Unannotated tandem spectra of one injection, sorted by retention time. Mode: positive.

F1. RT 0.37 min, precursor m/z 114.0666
**S [over 50%]** 114.064
**M [10 to 50%]** 86.070
**W [up to 10%]** 77.038

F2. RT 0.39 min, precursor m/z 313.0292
**S [over 50%]** 144.958
**M [10 to 50%]** 145.961	167.084	168.088
**W [up to 10%]** 91.054	146.955	149.022	153.065	166.071	249.108

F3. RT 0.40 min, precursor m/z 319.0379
**S [over 50%]** 136.939	138.937
**M [10 to 50%]** 151.950	218.941	220.940	236.914
**W [up to 10%]** 96.922	107.961	234.917	236.881	258.955	260.925	319.037

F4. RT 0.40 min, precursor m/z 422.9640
**S [over 50%]** 422.966
**M [10 to 50%]** 104.995	136.940	160.900	166.947	186.994	243.016	258.993	324.883	325.165
**W [up to 10%]** 112.893	114.891	168.951	176.871	258.955	258.977	259.010	259.028	259.034	259.127	262.899	262.931	278.898	323.025	324.963	325.021	325.138	340.903	340.949	340.971	340.984	341.003	341.038	341.059	363.118	391.052

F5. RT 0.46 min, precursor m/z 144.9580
**S [over 50%]** 79.053	115.055	128.109
**M [10 to 50%]** 104.994

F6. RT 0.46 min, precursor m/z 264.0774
**S [over 50%]** 167.083
**M [10 to 50%]** 102.966	149.021	152.058	165.068	247.223
**W [up to 10%]** 101.058	104.994	107.071	110.098	123.077	131.089	136.976	137.057	137.094	144.092	151.077	153.131	166.076	166.091	168.068	171.099	181.958	183.138	197.117	204.113	246.121	247.130

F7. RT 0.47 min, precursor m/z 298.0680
**S [over 50%]** 130.981	298.067
**M [10 to 50%]** 128.985	129.987
**W [up to 10%]** 168.090	263.161	280.161	281.193

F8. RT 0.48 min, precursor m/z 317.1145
**S [over 50%]** 317.115
**M [10 to 50%]** 136.939	218.943
**W [up to 10%]** 82.074	85.030	86.032	148.953	150.964	155.140	156.147	160.899	172.957	176.876	196.951	203.108	214.956	229.123	234.917	253.097	253.201	256.966	258.180	268.167	299.176

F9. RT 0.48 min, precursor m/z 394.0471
**S [over 50%]** 312.045
**M [10 to 50%]** 144.958	167.085	377.262
**W [up to 10%]** 152.060	165.071	166.940	209.119	248.104	270.086	296.072	334.046	377.200

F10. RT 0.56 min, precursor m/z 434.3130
**S [over 50%]** 434.312
**M [10 to 50%]** 59.062	417.217
**W [up to 10%]** 105.069	119.085	120.088	121.094	129.053	135.079	136.083	137.085	209.132	283.142	292.201	293.183	302.191	374.243	376.258	388.181	389.191	416.320

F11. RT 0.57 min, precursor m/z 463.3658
**S [over 50%]** 88.113	463.364
**M [10 to 50%]** 376.260

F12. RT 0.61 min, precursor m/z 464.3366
**S [over 50%]** 88.113
**M [10 to 50%]** 89.116	377.263
**W [up to 10%]** 376.259

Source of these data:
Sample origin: Homo sapiens
Preparation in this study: Serum lipid extraction.
Method: LC-QTOF positive mode
Clinical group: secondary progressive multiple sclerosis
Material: serum
Data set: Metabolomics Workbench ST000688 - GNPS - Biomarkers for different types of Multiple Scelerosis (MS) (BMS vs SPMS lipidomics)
